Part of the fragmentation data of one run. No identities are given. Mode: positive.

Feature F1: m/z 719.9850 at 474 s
716.4758 10000
175.1381 6450
716.9766 6323
117.0967 5024
715.9733 3110
157.1244 2390
609.3459 2297
667.3885 2139
319.1362 1812
99.0848 1774

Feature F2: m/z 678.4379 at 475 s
678.4379 10000
175.1370 490
117.0952 447
103.0438 228
405.2134 223
637.3781 203
521.2926 193
313.2037 189
389.2501 181
157.1091 179

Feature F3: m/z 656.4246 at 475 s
656.4242 10000
117.0955 544
175.1372 299
233.1785 226
535.3089 175
103.0424 175
627.4225 166
419.2209 160
627.9249 156
361.1882 154

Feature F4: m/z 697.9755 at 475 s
694.4611 10000
694.9633 6846
117.0952 5576
175.1373 5444
681.4026 3037
233.1791 2656
671.9464 2345
157.1263 2194
331.2108 2185
565.3248 2140

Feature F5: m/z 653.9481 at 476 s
117.0957 10000
175.1363 7817
650.4388 7041
627.4181 5933
651.4032 4529
361.1837 4050
593.3463 4033
477.2724 3950
108.0902 3503
650.9299 3372

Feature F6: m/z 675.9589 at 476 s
672.4492 10000
117.0954 8706
175.1338 7656
672.9543 6323
673.4479 3809
103.0427 3311
674.4014 3271
233.1770 3127
405.2075 3103
521.2938 2893

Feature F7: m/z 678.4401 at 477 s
678.4388 10000
117.0941 491
175.1373 338
131.0744 302
405.2123 261
521.2946 217
313.2025 213
233.1816 185
87.0489 182
389.2511 173

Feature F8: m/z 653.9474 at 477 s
117.0953 10000
650.4303 7324
175.1373 6958
627.4232 4429
651.3946 3882
650.9352 3662
103.0432 3235
233.1779 2883
147.0687 2822
419.2289 2810

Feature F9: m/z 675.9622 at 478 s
672.4555 10000
117.0944 5776
672.9537 5117
175.1362 2612
103.0436 2573
233.1799 2317
157.1267 2213
405.2135 1842
579.3359 1842
671.9373 1814

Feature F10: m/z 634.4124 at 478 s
634.4131 10000
117.0953 358
175.1365 308
605.4047 302
375.1991 212
605.9167 200
433.2392 166
389.2546 159
607.3561 149
103.0427 134

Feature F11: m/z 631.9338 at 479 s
117.0948 10000
628.4255 7749
175.1373 5073
491.2847 4729
375.2003 4717
103.0431 4387
605.4087 4177
433.2434 3611
630.3829 3347
607.3719 2913

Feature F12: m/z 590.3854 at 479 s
590.3849 10000
554.3717 4185
554.8751 2817
555.3726 1444
532.6923 1003
389.2482 848
117.0948 742
131.0737 742
447.2942 513
157.1284 486

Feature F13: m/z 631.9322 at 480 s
628.4207 10000
117.0946 5332
605.4064 3875
491.2854 3730
628.9276 3721
375.2018 3064
103.0422 2939
175.1355 2739
433.2403 2347
233.1757 2157

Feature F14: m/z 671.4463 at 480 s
671.4380 10000
634.4115 3837
634.9141 2281
131.0748 1982
668.4185 957
635.4069 924
667.9169 924
175.1369 903
117.0946 820
669.4131 532

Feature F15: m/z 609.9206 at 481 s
117.0944 10000
583.8979 8516
607.3777 7759
583.3975 6978
175.1337 6118
447.2649 5601
607.0578 5078
552.3635 5024
606.4136 4246
117.0590 3801

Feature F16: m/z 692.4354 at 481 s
692.4350 10000
690.4357 1611
656.4229 1516
689.4346 1394
131.0746 1384
689.9279 1082
656.9348 840
103.0799 809
117.0950 717
657.4291 551

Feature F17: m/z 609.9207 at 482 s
583.3983 10000
583.8939 9473
175.1369 8345
389.2144 6821
117.0943 6201
607.3978 5186
447.2598 5093
233.1792 4944
313.2006 4492
606.4038 3984

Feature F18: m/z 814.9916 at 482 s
814.9872 10000
803.9966 5771
804.4993 4553
804.9998 2542
424.1638 1389
482.2070 1230
811.9795 1024
812.4813 877
811.5367 844
728.4987 834

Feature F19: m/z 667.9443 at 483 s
634.4133 10000
117.0950 8232
131.0740 7510
664.4259 6221
665.4142 4563
634.9083 4082
175.1376 3755
606.3931 3604
664.9327 3428
611.0706 3340

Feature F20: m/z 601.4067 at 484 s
337.2072 10000
325.2142 2015
319.1981 1572
338.2136 1311
117.0942 1229
389.2193 1121
117.0577 1061
355.2222 1047
175.1364 691
563.3363 585

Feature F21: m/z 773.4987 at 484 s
773.4980 10000
117.0958 787
175.1368 703
233.1776 486
157.1270 394
313.2009 331
711.4104 324
157.1085 290
186.1284 287
537.2880 268

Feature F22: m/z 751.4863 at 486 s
751.4857 10000
117.0954 606
175.1357 472
233.1783 363
186.1277 272
180.0913 228
157.1066 218
725.4294 218
447.2947 216
667.3877 212

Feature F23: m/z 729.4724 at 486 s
729.4725 10000
117.0949 546
175.1375 440
233.1772 281
157.1076 244
103.0436 236
389.2487 236
623.3642 235
681.4086 211
507.2782 202

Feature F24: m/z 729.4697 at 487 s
729.4716 10000
117.0946 540
175.1355 354
233.1772 334
565.3196 299
389.2567 256
447.2950 232
157.1063 214
681.4001 208
103.0423 204

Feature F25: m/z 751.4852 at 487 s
751.4837 10000
117.0947 850
175.1362 712
389.2542 439
131.0726 421
609.3535 292
186.1279 288
667.3839 264
313.1992 260
233.1780 244

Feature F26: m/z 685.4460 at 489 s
685.4441 10000
175.1355 417
117.0951 413
651.4004 236
419.2263 218
186.1272 207
389.2525 201
233.1786 191
477.2667 190
447.2943 187

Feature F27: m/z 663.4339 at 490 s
663.4315 10000
175.1354 390
117.0949 330
433.2424 253
491.2831 249
607.3652 234
103.0418 212
389.2542 208
447.2947 206
157.1087 180

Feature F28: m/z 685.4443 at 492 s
685.4454 10000
117.0955 520
175.1372 404
535.3203 362
131.0744 302
389.2518 294
157.1064 293
233.1763 289
103.0436 287
593.3529 287

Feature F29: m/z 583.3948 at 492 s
583.3951 10000
117.0944 914
447.2920 593
505.3384 560
563.3832 432
175.1356 430
389.2480 425
580.3401 384
581.0125 322
371.2427 287

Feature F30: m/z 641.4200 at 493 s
641.4198 10000
612.4150 577
117.0943 548
581.7190 487
581.3865 406
175.1362 382
447.2666 302
612.9180 254
621.3890 246
582.0574 225

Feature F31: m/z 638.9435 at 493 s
117.0946 10000
175.1358 9248
612.4142 6860
563.3375 6128
581.3853 6045
505.2997 5439
635.4260 5439
635.7438 5439
612.9203 5190
157.1275 5166

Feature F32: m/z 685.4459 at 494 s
685.4460 10000
117.0959 784
175.1384 583
157.1089 421
477.2746 357
99.0856 348
630.0782 336
103.0441 304
656.4370 288
535.3113 286

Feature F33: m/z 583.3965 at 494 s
583.3967 10000
117.0942 677
447.2938 670
389.2557 585
175.1367 566
581.3583 564
505.3329 505
563.3821 490
581.6895 468
313.2075 446

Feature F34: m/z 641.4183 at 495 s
641.4188 10000
175.1364 384
612.4144 351
447.2627 295
117.0949 291
389.2176 264
612.9230 220
613.4202 211
331.2108 196
563.3423 176

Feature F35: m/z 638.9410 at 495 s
175.1371 10000
635.4307 9863
117.0941 8135
447.2636 7744
612.4183 6792
612.9146 6689
635.7358 5278
389.2489 5264
635.9308 4958
117.0585 4924

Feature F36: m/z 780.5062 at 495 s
780.5059 10000
117.0953 637
175.1354 438
725.4287 306
157.1069 280
233.1785 257
99.0860 254
180.0915 249
157.1261 242
186.1283 231

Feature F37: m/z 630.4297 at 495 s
389.2175 10000
627.4108 9561
505.3011 9170
117.0970 7002
621.3889 7002
175.1358 6587
563.3444 6074
117.0576 6001
175.0993 5488
447.2565 5269

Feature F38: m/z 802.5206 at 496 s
802.5194 10000
117.0948 983
175.1363 887
233.1770 554
389.2525 464
157.1071 436
157.1257 427
186.1288 418
711.4221 344
653.3679 307

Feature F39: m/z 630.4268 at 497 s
117.0937 10000
447.2591 7363
175.1368 6650
389.2160 5210
505.3002 4124
563.3409 4102
433.2802 3926
571.7138 3813
627.9124 3660
621.3833 3613

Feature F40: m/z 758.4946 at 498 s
758.4928 10000
117.0951 556
175.1366 547
233.1756 407
739.4436 349
157.1094 318
158.0807 283
99.0844 278
186.1269 261
449.2365 248

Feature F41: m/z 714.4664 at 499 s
714.4665 10000
117.0950 725
175.1368 476
709.4390 344
186.1281 271
103.0437 266
593.3483 255
389.2534 243
157.1262 231
233.1808 205

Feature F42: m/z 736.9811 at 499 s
736.9817 10000
117.0958 848
175.1368 718
579.3323 400
447.2964 363
735.4756 356
637.3802 343
186.1275 333
157.1072 300
99.0844 296

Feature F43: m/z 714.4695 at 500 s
714.4671 10000
117.0948 463
175.1366 444
709.4329 312
593.3519 266
186.1271 263
233.1790 250
389.2541 250
157.1083 237
651.3943 229

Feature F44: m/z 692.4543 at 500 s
692.4539 10000
117.0954 457
175.1380 374
233.1780 324
157.1065 267
433.2424 262
491.2901 239
103.0436 210
630.4200 197
389.2484 196

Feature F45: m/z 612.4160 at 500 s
612.4169 10000
117.0947 489
389.2563 443
447.2948 407
331.2127 295
175.1362 289
505.3354 258
563.3745 217
371.2444 182
313.2031 174

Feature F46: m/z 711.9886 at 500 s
175.1365 10000
117.0949 8730
103.0441 6948
233.1786 5264
447.2928 5005
709.4384 4365
708.4728 4209
157.1272 3879
419.2247 3879
389.2520 3552

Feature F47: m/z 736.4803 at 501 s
736.4799 10000
175.1366 801
117.0945 757
233.1771 517
186.1267 501
389.2541 360
103.0433 353
405.2113 334
695.4246 326
579.3380 319

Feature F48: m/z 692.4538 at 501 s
692.4534 10000
117.0958 555
175.1361 291
233.1794 252
389.2543 252
549.3274 206
447.2928 192
186.1278 186
103.0431 185
433.2429 185

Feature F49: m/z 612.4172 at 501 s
612.4161 10000
389.2513 524
505.3370 464
117.0950 388
331.2120 261
447.2969 242
175.1368 234
563.3788 211
313.2002 203
233.1785 175

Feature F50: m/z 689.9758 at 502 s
175.1364 10000
117.0957 9336
103.0434 5977
433.2426 5811
665.4062 5762
233.1777 5171
389.2559 4380
491.2807 4060
607.3708 3977
447.2960 3823

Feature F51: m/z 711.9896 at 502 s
708.4767 10000
709.1270 5493
117.0941 5459
175.1348 4668
708.9827 4656
233.1777 4373
708.7893 4087
709.4503 3928
593.3530 2998
157.1266 2671

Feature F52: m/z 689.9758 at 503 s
117.0953 10000
175.1375 4612
686.4670 4270
433.2430 4243
103.0437 3767
686.9694 3459
87.0481 3230
233.1774 3091
665.4088 2483
630.0868 2377

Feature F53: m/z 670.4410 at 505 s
670.4402 10000
641.4366 403
175.1367 388
117.0936 355
447.2594 311
667.7349 300
117.0585 299
233.1781 279
447.2981 272
641.9423 243

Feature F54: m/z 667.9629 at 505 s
117.0956 10000
665.0986 7583
175.1367 7275
664.7635 6304
665.4386 5874
233.1797 5566
641.4293 5166
389.2531 4084
389.2180 4045
447.2610 4019

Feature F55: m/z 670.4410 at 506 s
670.4404 10000
117.0954 455
641.4363 370
175.1364 334
563.3425 272
389.2209 266
389.2533 254
641.9476 252
668.4049 247
447.2988 235

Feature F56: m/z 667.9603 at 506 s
665.1005 10000
665.4316 5801
117.0941 5508
664.7638 5381
175.1367 5278
641.4337 4392
664.4460 4250
505.2993 3113
665.7642 3030
641.9401 3020

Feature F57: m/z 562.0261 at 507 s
562.0240 10000
559.1324 3936
560.1306 2959
559.3838 2247
389.2584 1693
447.2907 1404
175.1375 1217
117.0951 1129
421.2077 1119
560.3875 912

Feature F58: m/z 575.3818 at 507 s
572.3722 10000
572.0407 8169
572.7048 5713
573.0444 2573
447.2908 1816
389.2490 1807
331.2112 1428
407.1892 1411
175.1363 1317
573.3839 1239

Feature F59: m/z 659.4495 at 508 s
117.0951 10000
117.0574 5908
563.3432 5200
389.2153 5015
656.4333 3999
175.1371 3892
621.3884 3831
447.2637 3508
505.3014 3462
233.1763 3140

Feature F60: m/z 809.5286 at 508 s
809.5280 10000
117.0952 1016
175.1374 583
389.2568 458
186.1261 431
447.2957 413
783.4676 412
233.1781 393
115.0791 390
157.1105 352

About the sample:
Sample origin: Mus musculus
Mass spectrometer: impact
Time: day 21 post-infection
Extract: 50% methanol
Treatment: Trypanosoma cruzi infection (CL+Luc)
Health: Chagas disease (infected)
Method: LC-MS C18 positive ESI, maXis Impact
Infection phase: post
Material: feces
Latitude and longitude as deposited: 32.84 N, 117.26 W
Accession: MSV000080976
